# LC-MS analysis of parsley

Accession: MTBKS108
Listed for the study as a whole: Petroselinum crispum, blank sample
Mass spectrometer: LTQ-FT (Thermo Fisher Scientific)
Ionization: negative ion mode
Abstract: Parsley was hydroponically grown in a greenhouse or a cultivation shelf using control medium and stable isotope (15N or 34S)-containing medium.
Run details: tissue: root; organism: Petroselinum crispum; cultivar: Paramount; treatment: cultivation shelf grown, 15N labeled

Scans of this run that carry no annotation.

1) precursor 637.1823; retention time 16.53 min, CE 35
{287.304 Th / 17, 294.087 Th / 16, 295.188 Th / 55, 298.891 Th / 12, 355.279 Th / 13, 405.214 Th / 17, 445.051 Th / 61, 502.915 Th / 100, 546.691 Th / 62}

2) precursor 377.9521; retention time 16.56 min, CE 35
{200.033 Th / 4, 244.053 Th / 98, 271.999 Th / 100, 274.004 Th / 24, 288.001 Th / 15, 290.083 Th / 3, 333.989 Th / 65, 341.142 Th / 36, 342.338 Th / 9, 360.061 Th / 20}

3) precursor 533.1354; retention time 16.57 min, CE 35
{191.139 Th / 100, 245.138 Th / 21, 314.055 Th / 63, 399.950 Th / 58, 436.192 Th / 44, 443.792 Th / 75, 515.806 Th / 19}

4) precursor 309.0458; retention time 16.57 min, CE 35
{114.936 Th / 1, 129.041 Th / 5, 132.991 Th / 16, 145.046 Th / 2, 175.016 Th / 2, 248.817 Th / 1, 257.133 Th / 6, 265.110 Th / 1, 275.140 Th / 7, 291.012 Th / 100}

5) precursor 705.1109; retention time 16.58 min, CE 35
{217.035 Th / 56, 319.340 Th / 26, 345.025 Th / 53, 360.101 Th / 38, 362.703 Th / 63, 363.307 Th / 41, 505.215 Th / 41, 513.115 Th / 100, 556.968 Th / 100, 570.542 Th / 36}

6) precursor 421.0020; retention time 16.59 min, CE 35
{169.133 Th / 1, 172.937 Th / 2, 191.092 Th / 100, 241.193 Th / 2, 286.908 Th / 9, 290.951 Th / 1, 317.023 Th / 1, 332.014 Th / 2, 379.231 Th / 1, 403.063 Th / 5}

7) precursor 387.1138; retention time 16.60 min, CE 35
{341.159 Th / 100}

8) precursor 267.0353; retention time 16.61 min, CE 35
{133.014 Th / 100, 160.994 Th / 3, 175.008 Th / 2, 177.211 Th / 5, 179.002 Th / 2, 203.051 Th / 2, 221.066 Th / 86, 223.054 Th / 9, 247.061 Th / 2, 249.210 Th / 10}

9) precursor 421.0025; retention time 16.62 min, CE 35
{172.951 Th / 3, 190.944 Th / 100, 272.914 Th / 1, 286.112 Th / 2, 287.031 Th / 11, 323.298 Th / 3, 331.015 Th / 1, 374.833 Th / 2, 385.105 Th / 2, 403.062 Th / 7}

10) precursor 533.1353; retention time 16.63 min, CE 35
{306.105 Th / 41, 342.197 Th / 31, 356.330 Th / 33, 358.032 Th / 38, 362.349 Th / 14, 364.973 Th / 38, 400.213 Th / 100, 485.903 Th / 16, 498.230 Th / 61}

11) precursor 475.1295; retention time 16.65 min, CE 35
{132.974 Th / 100, 303.064 Th / 9, 313.057 Th / 26, 338.986 Th / 22, 341.279 Th / 21, 345.240 Th / 31, 386.890 Th / 19, 402.360 Th / 14, 439.030 Th / 10, 457.072 Th / 46}

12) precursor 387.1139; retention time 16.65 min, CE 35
{341.122 Th / 100}

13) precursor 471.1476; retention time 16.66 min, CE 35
{171.971 Th / 1, 178.830 Th / 3, 257.106 Th / 1, 337.188 Th / 5, 338.975 Th / 2, 341.256 Th / 100, 387.156 Th / 24, 425.018 Th / 40, 453.156 Th / 6, 455.025 Th / 1}

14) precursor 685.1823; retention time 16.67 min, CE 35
{303.105 Th / 12, 321.102 Th / 7, 343.093 Th / 36, 345.379 Th / 3, 363.241 Th / 4, 521.185 Th / 29, 539.123 Th / 9, 581.312 Th / 20, 625.247 Th / 27, 667.237 Th / 100}

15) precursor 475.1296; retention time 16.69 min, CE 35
{132.963 Th / 100, 329.139 Th / 9, 341.100 Th / 29, 368.790 Th / 12, 385.116 Th / 10, 395.241 Th / 12, 413.106 Th / 64, 429.336 Th / 9, 431.061 Th / 22, 456.958 Th / 89}

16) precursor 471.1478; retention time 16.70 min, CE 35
{323.086 Th / 1, 337.136 Th / 3, 341.204 Th / 100, 386.930 Th / 8, 424.428 Th / 1, 425.077 Th / 22, 427.243 Th / 1, 453.847 Th / 1}

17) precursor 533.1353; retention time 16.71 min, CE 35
{358.240 Th / 48, 400.006 Th / 100, 429.835 Th / 18, 436.071 Th / 12, 487.919 Th / 27}

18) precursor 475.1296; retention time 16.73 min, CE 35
{327.141 Th / 6, 341.822 Th / 56, 345.228 Th / 11, 377.968 Th / 23, 387.777 Th / 16, 429.986 Th / 34, 432.237 Th / 21, 457.719 Th / 100}

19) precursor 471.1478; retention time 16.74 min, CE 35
{323.026 Th / 2, 337.362 Th / 2, 338.950 Th / 2, 341.111 Th / 100, 373.119 Th / 1, 387.073 Th / 15, 424.948 Th / 20, 453.194 Th / 2}

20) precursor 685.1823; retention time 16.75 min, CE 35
{303.029 Th / 6, 321.079 Th / 11, 343.066 Th / 26, 345.101 Th / 5, 521.244 Th / 25, 539.315 Th / 6, 581.245 Th / 24, 625.354 Th / 22, 641.357 Th / 3, 667.193 Th / 100}

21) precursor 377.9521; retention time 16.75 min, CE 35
{215.017 Th / 12, 244.080 Th / 86, 271.994 Th / 100, 274.052 Th / 18, 287.855 Th / 8, 333.373 Th / 4, 333.974 Th / 65, 341.197 Th / 54, 342.133 Th / 12, 360.067 Th / 25}

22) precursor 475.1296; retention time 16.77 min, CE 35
{286.308 Th / 43, 326.073 Th / 24, 328.019 Th / 31, 342.175 Th / 100, 345.248 Th / 23, 368.099 Th / 21, 395.034 Th / 23, 431.915 Th / 21, 457.374 Th / 43, 458.059 Th / 100}

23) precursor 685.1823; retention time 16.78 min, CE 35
{320.943 Th / 4, 342.898 Th / 25, 345.057 Th / 4, 363.016 Th / 4, 437.231 Th / 3, 521.296 Th / 24, 539.301 Th / 2, 581.402 Th / 16, 625.230 Th / 24, 667.278 Th / 100}

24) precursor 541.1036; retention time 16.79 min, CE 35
{199.033 Th / 100, 217.252 Th / 15, 229.043 Th / 21, 364.771 Th / 8, 379.185 Th / 28, 404.875 Th / 19, 443.321 Th / 29, 494.996 Th / 29, 497.741 Th / 12, 504.991 Th / 8}

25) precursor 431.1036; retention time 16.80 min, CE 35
{138.994 Th / 6, 301.130 Th / 4, 313.062 Th / 2, 314.808 Th / 2, 333.102 Th / 28, 341.183 Th / 100, 384.662 Th / 4, 385.403 Th / 2, 410.822 Th / 2, 413.146 Th / 2}

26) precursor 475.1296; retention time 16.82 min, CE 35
{306.118 Th / 15, 340.914 Th / 38, 342.074 Th / 100, 345.182 Th / 16, 363.938 Th / 20, 372.266 Th / 24, 391.887 Th / 14, 420.902 Th / 29, 432.069 Th / 11, 458.286 Th / 30}

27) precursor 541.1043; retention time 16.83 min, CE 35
{155.044 Th / 12, 199.010 Th / 100, 349.049 Th / 35, 379.036 Th / 18, 437.082 Th / 9, 442.852 Th / 22, 450.157 Th / 5, 503.225 Th / 24, 505.118 Th / 7, 507.155 Th / 11}

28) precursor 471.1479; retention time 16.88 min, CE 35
{341.191 Th / 100, 342.175 Th / 41, 343.268 Th / 2, 366.079 Th / 2, 374.088 Th / 1, 388.248 Th / 3, 401.086 Th / 1, 425.937 Th / 5, 453.948 Th / 2}

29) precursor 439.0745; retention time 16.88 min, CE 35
{191.173 Th / 8, 245.063 Th / 9, 259.061 Th / 9, 297.067 Th / 6, 305.078 Th / 100, 317.128 Th / 8, 335.032 Th / 20, 341.198 Th / 9, 395.050 Th / 10, 420.970 Th / 15}

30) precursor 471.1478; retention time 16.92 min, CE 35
{296.019 Th / 1, 341.187 Th / 100, 342.155 Th / 22, 425.093 Th / 3, 426.115 Th / 4}
